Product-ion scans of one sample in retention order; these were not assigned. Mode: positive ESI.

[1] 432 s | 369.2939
81.0714:91 112.1185:85 133.9930:135 161.1329:85 172.1294:150 220.9854:88 355.1452:82 362.1457:85 367.2766:88 369.2958:999

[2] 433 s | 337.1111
95.0477:564 154.9982:695 167.0190:999 174.9959:717 183.0116:673 197.0327:586 207.1299:586 223.0965:586 249.0127:782 328.1727:890

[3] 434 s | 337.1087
168.9811:37 191.0046:73 198.9998:48 211.0770:37 241.0500:48 247.0661:39 253.0734:62 279.1230:56 280.0689:39 337.1061:999

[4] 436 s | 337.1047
149.0176:77 184.0765:117 223.0845:67 225.0757:84 232.9674:74 324.7160:64 330.2386:77 335.1546:64 335.2884:77 337.1054:999

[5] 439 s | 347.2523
134.9632:999 179.0765:833 194.1936:833 205.8772:708 226.1204:833 251.1229:708 269.0593:874 311.2110:708 322.2265:999

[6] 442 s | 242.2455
85.1016:193 107.9678:145 175.9842:177 196.9382:129 210.9279:201 227.9050:177 240.1161:266 242.2460:999

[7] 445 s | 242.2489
85.0817:83 111.1182:73 174.0229:83 181.0763:76 193.0091:56 201.9743:66 209.0788:99 242.2505:999

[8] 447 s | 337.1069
97.0663:91 127.1527:64 140.0181:60 149.1279:57 313.2126:64 319.1839:53 326.2813:72 331.2242:162 332.1868:60 337.1070:999

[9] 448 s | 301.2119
84.0910:25 85.0992:23 172.8909:25 240.2379:69 257.2461:32 258.2511:207 277.2589:32 289.0688:23 289.1564:37 301.2109:999

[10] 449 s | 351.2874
155.9756:35 177.0042:31 207.9709:20 313.1931:31 326.7122:29 329.2455:28 331.2088:19 331.3088:32 349.1638:47 351.2885:999

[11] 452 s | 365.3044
158.9636:52 223.2106:67 229.9656:106 263.1614:76 317.2080:67 318.9421:58 341.0634:164 358.2235:64 363.3732:58 365.3076:999

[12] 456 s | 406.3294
155.0087:91 160.9843:63 321.2141:76 339.2155:114 340.2207:69 357.2489:88 360.3196:134 373.1966:82 404.1596:65 406.3270:999

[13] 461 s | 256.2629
89.0494:100 111.0738:38 174.0255:54 256.2647:999

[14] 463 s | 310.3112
80.0556:95 85.1006:146 100.0782:98 111.1153:101 193.1898:107 237.2235:128 241.1960:104 291.2818:116 293.2896:95 310.3066:999

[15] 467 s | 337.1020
83.0836:36 86.0943:49 95.0848:43 97.0982:49 140.0005:45 213.1163:56 231.0550:75 291.8930:101 335.2204:71 337.1057:999

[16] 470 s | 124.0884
111.0441:49 124.0872:999

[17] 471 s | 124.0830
123.0620:69 123.0849:83 124.0857:999

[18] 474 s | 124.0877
83.0585:69 84.0448:111 107.0527:30 115.9641:47 116.0534:81 116.9730:67 124.0858:999

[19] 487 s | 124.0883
83.0596:71 124.0871:999

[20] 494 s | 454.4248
138.1282:380 166.1226:276 184.1352:679 268.3013:151 270.3121:511 271.3309:209 408.4162:192 436.4195:999 437.4152:433 454.4279:831

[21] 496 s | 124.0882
107.0577:30 116.9698:20 124.0872:999

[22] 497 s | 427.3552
84.0832:624 163.1008:749 185.0423:874 191.1839:624 243.8484:649 271.2173:774 286.2500:874 382.7496:700 409.3442:774 425.2821:999

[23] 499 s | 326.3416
83.0843:56 84.0792:60 90.9755:163 184.8906:64 245.8813:75 258.7404:58 261.9043:64 284.2921:186 285.3067:69 326.3434:999

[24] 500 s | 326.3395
125.1325:86 190.8977:77 226.1238:89 261.8874:126 263.8900:139 279.9100:86 281.9057:105 284.2966:947 285.2914:120 326.3367:999

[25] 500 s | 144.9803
104.0451:44 121.9656:999 122.0949:39 131.9633:103 144.9826:205

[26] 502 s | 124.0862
83.0578:50 107.0624:28 115.9617:25 116.9721:19 124.0862:999

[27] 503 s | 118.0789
76.9193:470 76.9317:970 95.0137:999 104.9383:617

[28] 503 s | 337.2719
81.0650:760 95.0837:586 109.1025:456 121.0989:999 177.1247:586 209.2350:890 293.1728:608 308.8960:652 321.3121:738 337.2729:912

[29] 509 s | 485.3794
117.0688:95 148.0465:88 162.1133:98 184.8893:115 184.9745:81 326.2980:169 382.3645:91 441.3112:88 442.2814:88 485.3785:999

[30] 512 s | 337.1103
153.1239:536 179.0647:561 190.8910:707 262.0892:536 269.9176:390 321.3192:414 335.2177:999

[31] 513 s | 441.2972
80.9490:61 126.0196:71 150.1401:79 184.8934:115 271.9525:56 315.2134:96 324.9571:61 383.0766:56 393.2150:64 441.3024:999

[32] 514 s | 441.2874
80.9471:589 107.9704:820 135.1154:564 184.8840:640 191.8999:615 233.8906:564 239.0310:564 341.1209:692 341.3025:999 399.0809:615

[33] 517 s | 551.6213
182.9002:140 190.9024:323 280.2671:145 298.3452:343 298.3706:193 299.3471:174 371.1889:135 383.0035:125 409.0601:179 551.6279:999

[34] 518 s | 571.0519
117.0896:198 130.0874:120 300.2849:110 404.9095:130 488.3154:103 507.9163:116 529.2388:106 568.5579:250 569.4475:137 571.0567:999

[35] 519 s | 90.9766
79.0007:423 88.0036:999 89.0000:403

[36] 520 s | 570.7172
81.0315:140 90.9755:289 97.1020:140 181.0435:136 282.7029:136 300.2794:153 336.9236:193 517.8540:145 568.6071:158 570.7171:999

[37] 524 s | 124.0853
84.0470:17 93.9609:25 107.0626:35 115.9676:18 124.0863:999

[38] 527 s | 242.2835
107.9637:69 130.9791:83 159.1212:103 184.8896:56 198.9556:44 233.9090:39 242.2860:999

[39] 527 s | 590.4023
184.8863:104 190.9025:113 299.1324:125 301.1456:115 417.2183:95 499.7444:83 587.5482:999 588.5543:367 588.8920:111 590.4028:623

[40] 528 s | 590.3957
184.8884:114 268.0640:83 305.2096:64 546.6437:64 582.8644:76 587.0610:62 587.4803:74 587.5491:999 588.5477:265 590.4026:556

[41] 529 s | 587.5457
186.1327:69 248.1601:53 284.8138:87 287.1389:56 299.1381:778 300.1440:69 301.1024:53 301.1433:69 302.1643:54 587.5503:999

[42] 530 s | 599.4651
184.8876:222 190.9020:76 221.0819:63 226.9374:78 319.2328:165 321.2411:72 346.7902:55 371.7839:55 384.7404:78 599.4619:999

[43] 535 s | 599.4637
226.9591:65 243.1723:52 284.8234:52 294.9356:53 350.8040:53 416.2363:58 430.9117:58 551.8979:52 596.6108:56 599.4686:999

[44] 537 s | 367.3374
81.0699:140 95.0837:314 133.1003:174 135.1191:157 147.1192:277 184.8904:154 217.1935:120 285.2571:187 365.1318:301 367.3376:999

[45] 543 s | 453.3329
85.0265:96 184.1334:90 184.8692:96 187.0343:664 255.1240:180 284.8161:109 385.2990:186 386.2928:118 451.3633:109 453.3362:999

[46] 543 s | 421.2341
80.9456:78 82.9396:68 146.9797:227 342.0293:81 354.8579:102 369.3169:75 419.1623:115 419.2231:135 419.2799:142 421.2307:999

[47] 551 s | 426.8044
90.9753:999 165.0909:245 177.0910:86 184.8891:96 185.0966:99 190.8991:152 226.9513:172 240.2511:78 367.4442:81 388.6855:83

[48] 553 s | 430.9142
90.9768:269 165.0937:505 177.0898:129 184.8886:155 190.9027:109 226.9514:401 303.2299:104 320.8706:93 429.3119:230 429.3739:999

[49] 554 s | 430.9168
90.9778:281 158.9642:252 165.0924:278 184.8929:133 191.1088:90 205.1266:115 226.9523:939 429.2859:70 429.3232:254 429.3733:999

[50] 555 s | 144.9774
121.9655:999 123.9649:39 131.9612:125

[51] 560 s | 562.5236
90.9744:224 158.9665:491 226.9513:999 264.2684:855 282.2810:423 326.8806:224 544.5087:562 545.5176:387 559.5213:239 560.5232:295

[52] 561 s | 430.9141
90.9759:442 113.0935:83 158.9664:166 165.0914:319 206.1358:102 226.9190:110 226.9559:999 386.7813:129 429.3072:335 429.3759:281

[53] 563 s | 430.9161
90.9751:467 92.9790:125 158.9660:281 165.0925:195 226.9511:999 320.8704:101 362.9273:128 428.3265:107 429.0135:107 429.3727:205

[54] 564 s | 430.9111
85.1021:79 90.9752:173 158.9631:467 163.1109:65 182.8938:62 226.9526:999 362.9228:72 429.2874:132 429.3266:95 429.3729:273

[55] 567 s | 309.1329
128.0660:54 175.0701:76 196.1081:61 307.1821:82 307.2156:61 309.1307:999

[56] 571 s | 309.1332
158.9960:999 195.9632:851 214.0016:777 240.9599:740 252.1039:888 307.0865:629 307.1622:629

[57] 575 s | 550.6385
90.9810:40 127.1494:36 153.1392:30 226.9534:54 296.3352:58 298.3500:51 299.3444:57 443.3070:32 502.8708:34 550.6313:999

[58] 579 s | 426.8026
90.9762:999 104.9938:70 120.9890:92 158.9671:323 209.9152:89 220.1287:75 226.9542:320 269.9244:106 385.1582:109 425.2488:72

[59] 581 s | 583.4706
226.1338:46 226.9530:89 279.0127:46 299.1357:65 308.2996:47 331.9356:44 349.9975:44 447.8956:59 475.0000:50 583.4745:999

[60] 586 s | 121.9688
82.0641:90 121.9669:999

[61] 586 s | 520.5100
80.9460:121 90.9773:145 158.9601:220 216.9202:145 226.9569:181 252.2710:132 264.2681:999 491.4965:118 502.5027:123 520.5141:810

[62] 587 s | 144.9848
121.9655:999 123.9632:53 131.9614:135 144.9827:340

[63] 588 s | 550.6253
216.9293:26 298.3495:48 299.3516:41 500.0583:26 504.5914:24 510.9343:26 510.9857:26 527.0290:29 548.4312:74 550.6278:999

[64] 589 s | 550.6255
137.1334:24 210.0257:27 226.9486:25 280.8934:30 298.3446:106 385.2041:25 479.2538:39 547.4053:29 548.4983:41 550.6288:999

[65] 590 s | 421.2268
146.9788:828 158.9709:271 203.0488:457 221.0592:457 242.1735:328 321.1163:314 321.1436:999 323.1511:257 363.0721:257 363.1645:285

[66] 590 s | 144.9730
121.9655:999 123.9630:51 131.9599:109

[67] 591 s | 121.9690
103.9540:55 121.9669:999

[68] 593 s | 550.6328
74.9377:18 122.0059:25 137.0577:21 193.0899:27 298.3506:116 313.1790:21 414.9555:20 513.7995:33 536.9641:19 550.6296:999

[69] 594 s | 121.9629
80.9385:102 121.9665:999

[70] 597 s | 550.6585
281.1314:124 291.1943:138 296.3425:200 298.3479:999 299.3459:269 334.7580:228 373.2018:124 398.9921:124 513.3459:165 548.2479:179

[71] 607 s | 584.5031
90.9765:133 299.1429:181 301.2095:237 325.2097:142 480.2050:130 581.4545:436 582.3751:145 582.4600:394 582.8638:139 584.5040:999

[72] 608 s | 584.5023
216.9239:59 226.9528:64 301.2201:53 325.2132:113 514.9462:51 581.4359:93 581.4727:58 582.3738:88 582.4545:66 584.5043:999

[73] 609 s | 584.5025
226.9513:110 263.9691:116 301.2101:370 302.2153:96 325.2105:447 331.9483:101 581.4508:688 582.3624:221 582.4554:719 584.5018:999

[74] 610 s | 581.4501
158.9649:64 226.9495:141 301.2138:266 302.2114:55 325.2122:352 326.2154:101 399.9314:45 578.4996:54 578.6440:79 581.4512:999

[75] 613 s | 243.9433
85.0936:82 87.9754:68 90.9751:79 107.9667:142 143.9700:152 158.9702:76 175.9414:65 176.0597:63 242.2501:103 242.2849:999

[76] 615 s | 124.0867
123.0905:161 123.9426:10 123.9642:32 124.0869:999

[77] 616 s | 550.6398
97.0620:19 271.8760:20 298.2918:20 298.3473:133 299.3469:34 461.3199:19 503.0101:23 506.0222:25 547.3820:35 550.6332:999

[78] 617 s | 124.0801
83.0604:999 107.0592:912

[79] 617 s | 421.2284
80.9488:107 82.9503:77 146.9810:142 221.0531:163 249.0779:65 286.9799:80 321.1427:148 419.2668:83 419.4497:68 421.2322:999

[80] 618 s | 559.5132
132.9622:41 216.9089:47 226.9509:41 246.2004:45 284.9713:50 322.9646:39 454.3233:50 457.2745:45 556.9849:50 559.5164:999

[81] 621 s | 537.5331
81.0707:64 281.2979:127 282.2775:999 283.2843:332 284.3082:77 299.2980:69 333.1708:64 502.5000:64 535.3320:89 537.5352:338

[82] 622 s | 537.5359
281.2971:285 282.2784:999 283.2809:351 299.2477:75 299.3052:382 300.3098:85 320.0365:69 519.5294:66 535.3381:69 537.5417:893

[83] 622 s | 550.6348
281.2939:28 296.3310:20 298.3475:107 321.2037:27 363.1759:28 410.3830:39 421.4890:24 542.3040:21 548.5771:21 550.6307:999

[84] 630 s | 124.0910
83.0574:592 84.0791:999

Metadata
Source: Homo sapiens
Acquired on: impact
Preparation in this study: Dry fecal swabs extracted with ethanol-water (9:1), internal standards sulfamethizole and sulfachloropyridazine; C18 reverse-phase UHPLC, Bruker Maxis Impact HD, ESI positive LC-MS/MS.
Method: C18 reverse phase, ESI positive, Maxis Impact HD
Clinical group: healthy
Extract: ethanol-water (9:1)
Time: day 18
Material: feces
Study: Malawi Legume Study
